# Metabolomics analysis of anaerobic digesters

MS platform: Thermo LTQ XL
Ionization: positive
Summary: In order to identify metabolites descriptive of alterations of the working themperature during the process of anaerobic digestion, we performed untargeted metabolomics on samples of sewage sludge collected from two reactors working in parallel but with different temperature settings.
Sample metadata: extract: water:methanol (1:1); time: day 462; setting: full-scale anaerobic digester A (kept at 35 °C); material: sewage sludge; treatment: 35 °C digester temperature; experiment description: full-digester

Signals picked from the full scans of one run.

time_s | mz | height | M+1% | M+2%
613 | 164.120 | 1.5e4 | - | -
613 | 151.096 | 1.4e4 | - | -
613 | 144.101 | 1.2e4 | - | -
614 | 165.109 | 2.5e5 | - | -
614 | 164.104 | 2.8e4 | - | -
614 | 164.118 | 1.7e4 | - | -
615 | 343.018 | 2.3e4 | - | -
615 | 150.094 | 1.4e4 | - | -
615 | 320.116 | 9.9e3 | - | -
616 | 79.989 | 3.5e5 | - | -
616 | 119.089 | 2.0e4 | - | -
616 | 118.084 | 8.4e3 | - | -
616 | 77.003 | 8.0e3 | - | -
617 | 189.123 | 1.7e4 | - | -
618 | 341.023 | 3.6e5 | 7 | -
618 | 60.044 | 3.5e5 | - | -
618 | 320.088 | 7.9e4 | - | -
618 | 268.103 | 7.5e4 | - | -
618 | 320.085 | 3.7e4 | - | -
618 | 165.115 | 1.4e4 | - | -
618 | 229.154 | 1.1e4 | - | -
618 | 83.060 | 9.6e3 | - | -
618 | 570.163 | 3.6e4 | - | -
619 | 226.122 | 1.6e4 | - | -
619 | 222.112 | 1.5e4 | - | -
619 | 303.047 | 1.4e4 | - | -
619 | 571.220 | 1.4e4 | - | -
619 | 264.182 | 7.7e3 | - | -
620 | 277.052 | 2.7e4 | - | -
620 | 330.151 | 1.7e4 | - | -
620 | 166.114 | 1.2e4 | - | -
621 | 286.120 | 4.7e4 | - | -
621 | 164.103 | 2.8e4 | - | -
621 | 344.176 | 1.4e4 | - | -
622 | 146.093 | 3.5e4 | - | -
622 | 309.098 | 1.9e4 | - | -
622 | 289.113 | 1.8e4 | - | -
623 | 165.109 | 2.8e5 | 3 | -
623 | 164.113 | 7.1e4 | - | -
623 | 303.061 | 6.3e4 | - | -
623 | 268.097 | 3.9e4 | - | -
623 | 286.107 | 3.9e4 | - | -
623 | 382.041 | 2.6e4 | - | -
623 | 119.089 | 2.0e4 | - | -
623 | 164.121 | 1.5e4 | - | -
624 | 305.087 | 1.5e4 | - | -
625 | 449.216 | 1.2e5 | 16 | 13
625 | 288.117 | 2.7e4 | - | -
625 | 309.097 | 2.6e4 | - | -
625 | 479.276 | 2.4e4 | - | -
625 | 343.023 | 1.9e4 | - | -
625 | 553.207 | 1.5e4 | - | -
625 | 222.151 | 1.3e4 | - | -
625 | 523.302 | 1.3e4 | - | -
626 | 192.141 | 7.2e4 | - | -
626 | 263.178 | 6.9e4 | - | -
626 | 246.206 | 3.2e4 | - | -
626 | 158.012 | 2.8e4 | - | -
626 | 218.033 | 2.6e4 | - | -
626 | 378.979 | 2.0e4 | - | -
626 | 286.127 | 1.6e4 | - | -
626 | 302.305 | 1.4e4 | - | -
626 | 331.171 | 1.2e4 | - | -
626 | 567.328 | 1.2e4 | - | -
626 | 124.094 | 9.7e3 | - | -
626 | 176.139 | 2.3e5 | 7 | -
626 | 281.189 | 4.8e4 | - | -
626 | 196.952 | 3.5e4 | - | -
626 | 164.116 | 2.9e4 | - | -
626 | 146.099 | 1.5e4 | - | -
627 | 60.044 | 4.0e5 | - | -
627 | 74.096 | 7.4e4 | - | -
627 | 164.114 | 5.0e4 | - | -
627 | 81.987 | 2.6e4 | - | -
627 | 116.070 | 2.5e4 | - | -
627 | 164.049 | 2.2e4 | - | -
627 | 330.152 | 1.6e4 | - | -
627 | 384.082 | 1.4e4 | - | -
627 | 164.129 | 9.8e3 | - | -
628 | 123.091 | 1.4e5 | - | -
628 | 140.001 | 8.9e4 | - | -
628 | 181.028 | 6.8e4 | - | -
628 | 609.175 | 5.7e4 | 31 | -
628 | 104.991 | 5.1e4 | - | -
628 | 199.038 | 2.5e4 | - | -
628 | 364.091 | 2.0e4 | - | -
628 | 458.635 | 1.6e4 | - | -
628 | 125.070 | 1.5e4 | - | -
628 | 77.071 | 1.4e4 | - | -
628 | 260.044 | 1.3e4 | - | -
628 | 81.044 | 1.0e4 | - | -
629 | 325.072 | 5.7e4 | - | -
629 | 178.125 | 3.6e4 | - | -
629 | 138.938 | 1.3e4 | - | -
629 | 435.249 | 1.2e4 | - | -
629 | 285.974 | 1.1e4 | - | -
629 | 269.100 | 1.1e4 | - | -
630 | 60.044 | 4.0e5 | - | -
630 | 136.940 | 6.5e4 | - | -
630 | 219.017 | 5.4e4 | - | -
